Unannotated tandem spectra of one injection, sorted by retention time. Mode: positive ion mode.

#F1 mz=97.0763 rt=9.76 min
42.034 = 66 | 56.053 = 100
56.072 = 21 | 64.044 = 14
85.879 = 13 | 97.074 = 71

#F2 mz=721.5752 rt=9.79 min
59.060 = 10 | 105.881 = 4
150.931 = 3 | 205.203 = 8
246.890 = 3 | 347.288 = 4
397.272 = 45 | 397.407 = 3
398.300 = 4 | 459.785 = 4
518.126 = 3 | 522.633 = 4
574.318 = 3 | 642.149 = 3
646.377 = 3 | 686.378 = 3
703.555 = 6 | 721.572 = 100

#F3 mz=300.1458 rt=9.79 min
45.032 = 59 | 48.925 = 13
93.057 = 25 | 93.077 = 15
106.065 = 27 | 145.879 = 14
156.861 = 42 | 179.855 = 12
208.069 = 22 | 218.759 = 17
246.758 = 15 | 247.947 = 13
252.801 = 13 | 264.973 = 13
270.915 = 12 | 288.064 = 14
295.127 = 14 | 300.145 = 100

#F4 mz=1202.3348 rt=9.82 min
147.829 = 18 | 173.205 = 31
281.043 = 31 | 281.791 = 17
338.112 = 27 | 355.068 = 100
355.177 = 18 | 369.121 = 21
429.079 = 28 | 430.080 = 61
503.110 = 44 | 508.883 = 31
537.404 = 18 | 577.112 = 23
757.383 = 24 | 850.505 = 17
909.698 = 19 | 918.918 = 17

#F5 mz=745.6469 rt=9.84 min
45.043 = 27 | 127.015 = 11
270.084 = 13 | 275.303 = 37
323.712 = 13 | 330.821 = 15
330.864 = 13 | 336.920 = 29
337.927 = 12 | 359.296 = 16
430.201 = 11 | 507.385 = 20
529.947 = 12 | 536.287 = 12
537.540 = 18 | 707.290 = 12
729.090 = 14 | 745.638 = 100

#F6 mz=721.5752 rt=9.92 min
59.058 = 14 | 90.979 = 11
347.303 = 9 | 352.932 = 3
382.862 = 3 | 397.271 = 54
397.338 = 8 | 397.464 = 3
398.279 = 3 | 399.250 = 3
406.956 = 3 | 510.180 = 3
553.706 = 4 | 582.981 = 3
596.596 = 3 | 654.449 = 4
682.070 = 5 | 721.567 = 100

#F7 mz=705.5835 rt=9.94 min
184.967 = 4 | 213.841 = 4
219.958 = 4 | 224.092 = 5
301.167 = 4 | 301.215 = 4
344.009 = 4 | 451.913 = 9
458.276 = 16 | 458.482 = 5
483.525 = 4 | 507.334 = 6
510.661 = 4 | 558.501 = 4
579.403 = 4 | 611.187 = 4
694.666 = 4 | 705.585 = 100

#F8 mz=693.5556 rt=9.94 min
59.065 = 12 | 102.002 = 7
102.935 = 10 | 146.935 = 7
216.912 = 6 | 260.115 = 9
303.024 = 7 | 325.215 = 60
409.370 = 14 | 434.704 = 8
527.332 = 6 | 654.229 = 8
663.400 = 6 | 663.577 = 7
670.266 = 7 | 672.690 = 7
675.363 = 8 | 693.556 = 100

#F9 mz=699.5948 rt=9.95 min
55.024 = 26 | 57.072 = 36
77.003 = 37 | 89.000 = 15
99.111 = 42 | 105.005 = 100
107.026 = 35 | 115.014 = 19
143.014 = 50 | 143.040 = 23
177.017 = 15 | 288.867 = 22
304.746 = 14 | 311.279 = 27
392.123 = 24 | 415.272 = 13
429.316 = 24 | 644.743 = 23

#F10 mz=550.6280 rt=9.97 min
42.041 = 3 | 105.928 = 2
113.024 = 2 | 118.085 = 6
121.099 = 10 | 168.836 = 3
175.089 = 3 | 182.075 = 2
203.151 = 2 | 277.047 = 3
343.351 = 2 | 355.787 = 2
361.653 = 2 | 395.200 = 2
428.859 = 3 | 495.982 = 3
533.033 = 2 | 550.630 = 100

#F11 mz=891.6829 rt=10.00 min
52.067 = 7 | 60.920 = 6
63.885 = 6 | 122.931 = 6
264.291 = 7 | 270.917 = 6
271.294 = 6 | 292.855 = 11
319.019 = 8 | 378.064 = 7
454.188 = 6 | 500.066 = 7
596.190 = 7 | 662.882 = 6
671.235 = 7 | 708.212 = 8
793.757 = 6 | 891.687 = 100

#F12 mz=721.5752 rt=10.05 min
59.058 = 13 | 60.062 = 6
60.077 = 6 | 130.838 = 8
254.906 = 5 | 283.251 = 14
347.282 = 18 | 347.314 = 10
397.271 = 88 | 397.363 = 4
536.502 = 6 | 560.773 = 4
656.833 = 4 | 681.322 = 5
684.125 = 4 | 705.046 = 4
718.363 = 4 | 721.581 = 100

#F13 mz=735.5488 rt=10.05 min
53.000 = 35 | 132.849 = 33
132.909 = 59 | 187.209 = 38
207.979 = 42 | 240.840 = 65
292.293 = 100 | 308.792 = 33
326.784 = 42 | 366.343 = 66
438.221 = 38 | 577.329 = 47
593.795 = 35 | 596.359 = 35
607.280 = 51 | 636.703 = 36
672.116 = 33 | 717.717 = 46

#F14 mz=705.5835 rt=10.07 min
184.059 = 6 | 241.165 = 6
298.313 = 5 | 300.091 = 5
304.065 = 5 | 354.769 = 5
368.831 = 5 | 369.860 = 5
383.075 = 6 | 446.483 = 6
483.449 = 5 | 501.241 = 6
509.817 = 5 | 526.079 = 5
585.313 = 5 | 616.571 = 5
637.543 = 7 | 705.583 = 100

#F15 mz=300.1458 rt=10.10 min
45.037 = 81 | 64.007 = 9
65.013 = 10 | 79.026 = 10
102.085 = 11 | 106.060 = 100
134.034 = 19 | 140.007 = 13
194.123 = 13 | 210.178 = 24
243.291 = 11 | 245.826 = 10
264.828 = 10 | 270.103 = 28
300.146 = 72

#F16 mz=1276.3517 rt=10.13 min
221.085 = 61 | 221.136 = 26
281.048 = 16 | 339.933 = 17
341.014 = 21 | 355.057 = 54
379.694 = 21 | 429.088 = 39
489.035 = 29 | 503.115 = 66
577.130 = 100 | 577.188 = 29
687.693 = 16 | 812.526 = 21
952.197 = 18 | 969.725 = 64
969.795 = 18 | 1079.239 = 19

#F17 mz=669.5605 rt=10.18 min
71.897 = 3 | 83.087 = 12
89.059 = 8 | 100.871 = 3
140.913 = 3 | 177.115 = 6
235.904 = 3 | 243.209 = 5
261.247 = 5 | 301.218 = 40
301.327 = 7 | 302.994 = 3
328.807 = 3 | 332.234 = 3
384.127 = 4 | 522.043 = 5
535.622 = 5 | 669.552 = 100

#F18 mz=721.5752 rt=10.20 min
59.060 = 51 | 59.083 = 7
88.104 = 4 | 136.986 = 4
190.160 = 4 | 334.290 = 13
347.291 = 7 | 352.208 = 10
397.268 = 37 | 398.278 = 12
406.461 = 5 | 459.665 = 5
495.775 = 5 | 508.277 = 3
520.718 = 4 | 550.359 = 4
657.508 = 4 | 721.566 = 100

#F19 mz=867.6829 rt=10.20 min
159.185 = 4 | 213.809 = 6
220.057 = 4 | 317.236 = 8
361.226 = 4 | 429.676 = 4
504.846 = 4 | 526.422 = 4
572.846 = 4 | 576.168 = 5
593.290 = 5 | 603.536 = 7
629.562 = 4 | 673.111 = 4
703.582 = 4 | 855.924 = 4
860.434 = 4 | 867.686 = 100

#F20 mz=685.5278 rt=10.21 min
61.044 = 40 | 82.094 = 35
85.101 = 40 | 279.778 = 39
284.909 = 91 | 336.358 = 44
344.867 = 100 | 381.694 = 38
422.885 = 88 | 461.130 = 41
464.715 = 39 | 508.081 = 35
575.199 = 46 | 594.507 = 33
601.601 = 36 | 617.528 = 41
620.200 = 46 | 652.323 = 73

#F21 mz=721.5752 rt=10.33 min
59.059 = 26 | 59.086 = 5
60.970 = 3 | 209.954 = 13
211.814 = 3 | 331.105 = 3
343.912 = 4 | 353.226 = 3
364.048 = 3 | 392.373 = 3
397.275 = 53 | 397.386 = 3
413.251 = 7 | 422.172 = 4
431.762 = 3 | 457.434 = 4
514.797 = 5 | 721.579 = 100

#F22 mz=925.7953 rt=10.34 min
45.046 = 100 | 311.675 = 10
319.306 = 10 | 343.734 = 21
384.201 = 11 | 389.889 = 20
397.958 = 26 | 415.343 = 10
440.231 = 12 | 442.366 = 25
535.183 = 13 | 586.710 = 29
601.503 = 11 | 626.502 = 10
628.548 = 34 | 736.737 = 10
847.832 = 16 | 862.873 = 11

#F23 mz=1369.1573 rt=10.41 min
100.093 = 5 | 240.759 = 4
363.142 = 2 | 416.011 = 3
420.451 = 3 | 428.751 = 2
518.440 = 3 | 561.547 = 3
633.400 = 2 | 695.568 = 100
695.816 = 2 | 695.934 = 3
696.200 = 4 | 696.578 = 48
697.202 = 4 | 697.569 = 17
698.805 = 3 | 1078.954 = 2

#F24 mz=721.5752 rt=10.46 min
59.060 = 24 | 156.005 = 4
172.105 = 8 | 261.050 = 6
272.068 = 6 | 347.291 = 5
353.243 = 25 | 394.185 = 4
397.271 = 43 | 397.329 = 5
397.419 = 4 | 462.193 = 13
542.745 = 3 | 648.381 = 3
661.597 = 8 | 662.912 = 4
682.926 = 4 | 721.585 = 100

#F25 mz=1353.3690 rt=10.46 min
221.089 = 24 | 222.082 = 17
281.045 = 71 | 282.055 = 100
283.038 = 28 | 304.217 = 29
355.072 = 63 | 356.077 = 49
357.073 = 29 | 369.121 = 37
430.094 = 18 | 431.072 = 15
491.061 = 15 | 503.098 = 24
505.098 = 31 | 506.105 = 38
651.194 = 22 | 1053.839 = 15

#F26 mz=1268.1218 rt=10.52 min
58.926 = 3 | 173.117 = 5
264.907 = 3 | 641.006 = 4
645.555 = 100 | 645.682 = 12
645.975 = 3 | 646.100 = 3
646.585 = 5 | 648.467 = 3
650.655 = 5 | 671.565 = 31
671.633 = 9 | 676.184 = 3
697.576 = 4 | 724.764 = 4
802.300 = 6 | 1123.282 = 3

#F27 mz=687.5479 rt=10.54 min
110.101 = 46 | 123.135 = 47
138.888 = 43 | 141.842 = 64
165.160 = 41 | 172.919 = 46
195.240 = 100 | 300.281 = 63
309.943 = 40 | 325.918 = 49
328.715 = 40 | 349.842 = 40
440.665 = 40 | 577.038 = 37
601.701 = 53 | 614.520 = 40
644.714 = 44 | 676.448 = 52

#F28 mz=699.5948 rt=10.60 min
57.073 = 14 | 69.067 = 17
71.083 = 100 | 83.080 = 11
85.103 = 16 | 105.000 = 99
107.013 = 59 | 111.113 = 14
145.049 = 48 | 155.185 = 23
177.025 = 13 | 195.011 = 12
218.916 = 41 | 232.889 = 10
429.304 = 29 | 429.376 = 10
528.774 = 16 | 550.466 = 11

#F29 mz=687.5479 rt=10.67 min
101.002 = 100 | 141.036 = 60
169.822 = 50 | 269.178 = 44
300.152 = 66 | 338.061 = 43
355.097 = 52 | 362.680 = 46
397.051 = 54 | 458.040 = 43
467.878 = 50 | 484.879 = 53
497.725 = 43 | 515.711 = 46
557.716 = 62 | 571.895 = 59
595.070 = 49 | 605.979 = 62

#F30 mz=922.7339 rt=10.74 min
145.952 = 3 | 178.033 = 3
229.917 = 4 | 302.975 = 3
341.924 = 7 | 379.207 = 3
407.222 = 4 | 516.806 = 4
570.939 = 4 | 654.508 = 3
660.137 = 4 | 787.366 = 8
789.997 = 6 | 795.914 = 3
812.592 = 3 | 827.198 = 3
885.428 = 3 | 922.734 = 100

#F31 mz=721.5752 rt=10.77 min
59.061 = 46 | 59.086 = 13
269.158 = 6 | 309.297 = 5
347.300 = 11 | 358.202 = 18
397.272 = 100 | 397.376 = 6
398.266 = 12 | 493.797 = 5
512.670 = 89 | 512.769 = 27
512.870 = 15 | 539.497 = 5
549.079 = 8 | 619.485 = 6
644.203 = 5 | 721.579 = 68

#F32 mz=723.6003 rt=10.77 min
60.051 = 18 | 150.149 = 6
171.853 = 8 | 172.105 = 9
187.020 = 8 | 207.869 = 10
287.272 = 12 | 355.263 = 79
355.332 = 10 | 389.874 = 8
399.272 = 15 | 432.252 = 7
533.274 = 7 | 552.342 = 8
603.068 = 6 | 693.668 = 7
719.138 = 11 | 723.597 = 100

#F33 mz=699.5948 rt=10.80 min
69.069 = 31 | 71.083 = 38
73.029 = 26 | 90.090 = 16
102.067 = 12 | 105.001 = 100
111.114 = 10 | 123.008 = 81
123.063 = 13 | 160.805 = 10
161.029 = 58 | 179.188 = 54
253.779 = 27 | 297.331 = 12
429.299 = 24 | 429.473 = 11
593.814 = 12 | 687.190 = 25

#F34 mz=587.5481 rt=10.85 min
41.042 = 6 | 129.075 = 5
207.183 = 6 | 221.143 = 20
226.178 = 5 | 232.757 = 6
286.293 = 6 | 312.162 = 5
338.350 = 19 | 394.903 = 5
396.057 = 7 | 422.089 = 5
433.531 = 5 | 453.013 = 5
495.836 = 10 | 495.876 = 7
519.407 = 5 | 587.545 = 100

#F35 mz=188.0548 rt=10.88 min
62.946 = 9 | 72.970 = 10
93.055 = 100 | 93.104 = 20
99.961 = 8 | 107.071 = 55
147.084 = 10 | 170.041 = 40
170.068 = 18

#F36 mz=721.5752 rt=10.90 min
42.936 = 5 | 59.060 = 15
71.084 = 9 | 185.079 = 7
325.764 = 4 | 341.176 = 4
347.299 = 21 | 397.275 = 52
397.334 = 10 | 397.424 = 4
398.292 = 13 | 439.206 = 6
453.698 = 4 | 531.508 = 6
551.086 = 6 | 572.761 = 6
716.920 = 9 | 721.574 = 100

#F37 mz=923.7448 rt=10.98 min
132.110 = 2 | 161.834 = 2
178.031 = 2 | 179.155 = 2
194.942 = 2 | 336.847 = 2
497.930 = 2 | 557.078 = 2
559.112 = 2 | 616.901 = 2
621.360 = 4 | 652.659 = 2
727.122 = 6 | 763.879 = 2
801.822 = 2 | 855.707 = 4
855.917 = 2 | 923.750 = 100

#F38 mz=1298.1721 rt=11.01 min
647.573 = 13 | 647.654 = 2
648.588 = 3 | 673.588 = 100
673.824 = 2 | 674.595 = 15

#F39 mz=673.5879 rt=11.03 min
150.141 = 3 | 163.139 = 4
163.163 = 3 | 175.144 = 3
178.112 = 11 | 224.190 = 4
305.240 = 44 | 335.772 = 3
336.804 = 3 | 346.252 = 6
362.974 = 3 | 369.337 = 6
369.847 = 3 | 372.231 = 3
482.124 = 3 | 655.422 = 6
667.898 = 4 | 673.583 = 100

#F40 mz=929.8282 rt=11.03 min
45.044 = 100 | 110.873 = 13
200.239 = 9 | 297.252 = 9
321.145 = 7 | 334.762 = 7
445.685 = 8 | 532.981 = 9
601.554 = 10 | 602.534 = 22
603.501 = 19 | 629.548 = 45
630.536 = 38 | 631.557 = 31
632.559 = 29 | 809.014 = 10
921.478 = 14 | 929.834 = 9

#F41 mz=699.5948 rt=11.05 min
55.019 = 9 | 57.067 = 15
83.091 = 13 | 99.112 = 11
105.000 = 100 | 105.052 = 9
105.096 = 7 | 111.110 = 7
123.006 = 15 | 139.986 = 11
183.210 = 16 | 259.270 = 17
369.359 = 10 | 429.295 = 18
430.317 = 16 | 499.866 = 9
514.431 = 7 | 699.601 = 51

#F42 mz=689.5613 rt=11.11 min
53.907 = 33 | 169.157 = 35
207.985 = 33 | 248.181 = 34
272.939 = 34 | 279.021 = 40
286.089 = 38 | 344.235 = 48
352.059 = 37 | 370.388 = 35
407.434 = 34 | 502.697 = 33
539.245 = 32 | 541.979 = 43
606.380 = 100 | 608.393 = 87
623.941 = 34 | 667.888 = 36

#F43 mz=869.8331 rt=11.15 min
582.550 = 100 | 582.770 = 2
583.553 = 10 | 584.564 = 26
584.652 = 3 | 585.562 = 2

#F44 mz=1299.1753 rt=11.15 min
166.026 = 6 | 263.171 = 5
421.866 = 5 | 508.560 = 7
540.992 = 6 | 543.149 = 7
546.050 = 8 | 647.576 = 9
673.601 = 94 | 673.797 = 6
674.252 = 8 | 674.597 = 100
674.723 = 7 | 674.810 = 6
793.774 = 5 | 1047.356 = 15
1100.363 = 7 | 1167.826 = 6

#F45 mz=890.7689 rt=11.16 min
95.086 = 12 | 254.808 = 3
282.284 = 3 | 380.707 = 2
425.660 = 2 | 458.864 = 2
509.340 = 7 | 533.430 = 2
575.043 = 2 | 577.511 = 4
591.524 = 22 | 592.535 = 9
593.566 = 3 | 603.528 = 19
604.522 = 3 | 617.562 = 8
668.083 = 3 | 890.758 = 100

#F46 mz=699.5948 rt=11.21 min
71.088 = 47 | 97.100 = 13
104.998 = 100 | 107.018 = 31
107.051 = 15 | 123.011 = 46
143.019 = 34 | 262.212 = 11
321.145 = 13 | 357.969 = 10
374.812 = 9 | 384.309 = 20
401.091 = 10 | 429.302 = 38
456.515 = 11 | 583.856 = 12
583.897 = 9 | 596.600 = 9

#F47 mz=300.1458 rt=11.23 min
84.944 = 6 | 89.060 = 22
89.087 = 7 | 89.890 = 6
105.066 = 7 | 106.059 = 27
106.085 = 7 | 133.089 = 12
134.015 = 10 | 171.955 = 8
192.050 = 6 | 230.143 = 20
291.016 = 6 | 300.143 = 100

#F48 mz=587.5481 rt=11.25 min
78.069 = 7 | 119.078 = 11
151.030 = 8 | 157.205 = 7
196.920 = 7 | 269.706 = 10
269.773 = 8 | 296.708 = 9
309.332 = 20 | 355.213 = 8
448.318 = 12 | 465.358 = 8
466.909 = 7 | 471.548 = 8
488.566 = 7 | 559.506 = 8
585.997 = 8 | 587.540 = 100

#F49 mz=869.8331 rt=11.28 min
71.080 = 9 | 93.910 = 9
114.840 = 8 | 148.862 = 10
164.800 = 10 | 212.199 = 9
259.327 = 9 | 519.160 = 9
523.541 = 17 | 527.928 = 26
540.312 = 9 | 549.997 = 8
552.504 = 13 | 582.544 = 100
582.606 = 18 | 583.551 = 14
584.571 = 56 | 753.957 = 12

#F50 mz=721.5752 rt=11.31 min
59.061 = 13 | 59.081 = 3
85.103 = 3 | 116.957 = 3
231.199 = 3 | 288.309 = 3
293.049 = 3 | 303.112 = 3
347.315 = 6 | 395.006 = 3
397.207 = 5 | 397.266 = 26
398.775 = 4 | 551.328 = 3
606.596 = 5 | 675.076 = 3
715.671 = 4 | 721.574 = 100

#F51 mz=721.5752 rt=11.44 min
41.037 = 22 | 59.060 = 7
233.102 = 7 | 264.777 = 5
347.273 = 5 | 362.766 = 10
397.277 = 53 | 397.876 = 6
400.080 = 9 | 487.303 = 7
524.184 = 6 | 535.969 = 6
544.807 = 7 | 546.713 = 8
649.404 = 6 | 659.438 = 5
680.014 = 5 | 721.577 = 100

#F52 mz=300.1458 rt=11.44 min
45.030 = 51 | 65.003 = 13
87.005 = 10 | 91.004 = 12
106.059 = 67 | 108.140 = 14
110.855 = 11 | 122.123 = 10
158.178 = 10 | 160.063 = 14
176.031 = 11 | 184.117 = 13
210.172 = 26 | 220.137 = 11
226.067 = 10 | 243.154 = 11
267.964 = 14 | 300.142 = 100

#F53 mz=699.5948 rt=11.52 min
57.067 = 25 | 71.083 = 63
73.027 = 65 | 89.006 = 22
97.097 = 44 | 104.996 = 100
111.119 = 23 | 111.139 = 24
125.125 = 36 | 143.021 = 30
152.149 = 33 | 310.282 = 22
311.284 = 19 | 416.700 = 24
425.282 = 20 | 429.296 = 26
538.481 = 18 | 567.709 = 28

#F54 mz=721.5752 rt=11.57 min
59.058 = 100 | 59.079 = 14
119.083 = 16 | 163.140 = 26
168.015 = 10 | 199.138 = 15
201.158 = 15 | 259.243 = 18
291.234 = 40 | 311.866 = 11
367.353 = 25 | 397.267 = 90
398.256 = 14 | 399.121 = 18
588.069 = 10 | 602.209 = 22
648.717 = 10 | 711.298 = 10

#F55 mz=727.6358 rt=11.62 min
40.957 = 5 | 59.085 = 7
89.054 = 10 | 161.111 = 10
177.000 = 14 | 249.215 = 5
308.339 = 6 | 353.775 = 6
359.290 = 6 | 361.308 = 6
362.313 = 11 | 389.261 = 5
437.667 = 5 | 468.773 = 9
498.019 = 5 | 527.437 = 5
699.936 = 6 | 727.628 = 100

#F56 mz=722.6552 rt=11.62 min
59.058 = 27 | 60.053 = 100
171.127 = 24 | 173.128 = 31
175.143 = 73 | 175.217 = 28
216.834 = 48 | 243.199 = 53
254.908 = 37 | 257.234 = 82
285.251 = 42 | 325.286 = 38
367.321 = 57 | 367.368 = 27
371.218 = 38 | 397.279 = 43
398.277 = 47 | 521.444 = 46

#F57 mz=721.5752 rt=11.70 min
58.054 = 3 | 59.059 = 12
59.083 = 3 | 129.076 = 5
142.074 = 3 | 156.831 = 4
157.169 = 5 | 347.170 = 3
347.297 = 4 | 384.820 = 4
397.274 = 100 | 397.384 = 4
397.457 = 5 | 419.991 = 4
514.237 = 5 | 609.290 = 4
625.633 = 3 | 716.097 = 4

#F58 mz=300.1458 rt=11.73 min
65.036 = 20 | 106.061 = 40
121.107 = 18 | 169.950 = 7
177.107 = 15 | 180.019 = 13
180.065 = 7 | 252.087 = 7
264.300 = 7 | 282.172 = 44
300.146 = 100

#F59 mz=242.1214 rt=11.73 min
93.074 = 6 | 96.935 = 21
98.040 = 10 | 101.998 = 6
106.063 = 100 | 106.941 = 7
110.886 = 8 | 111.968 = 5
168.050 = 17 | 173.124 = 8
189.993 = 5 | 196.079 = 18

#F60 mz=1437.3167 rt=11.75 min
361.306 = 88 | 361.667 = 3
362.313 = 15 | 729.646 = 100
729.864 = 2 | 730.653 = 70
730.940 = 2

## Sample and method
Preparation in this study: Urine frozen at -80 C; analysed by Q-TOF LC-MS/MS in positive mode; pooled group samples injected at two volumes.
Run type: pooled QC
Method: Q-TOF LC-MS/MS positive mode
Study: Metabolomics Workbench ST000329 - GNPS - Minimal change disease and focal segmental sclerosis in urine
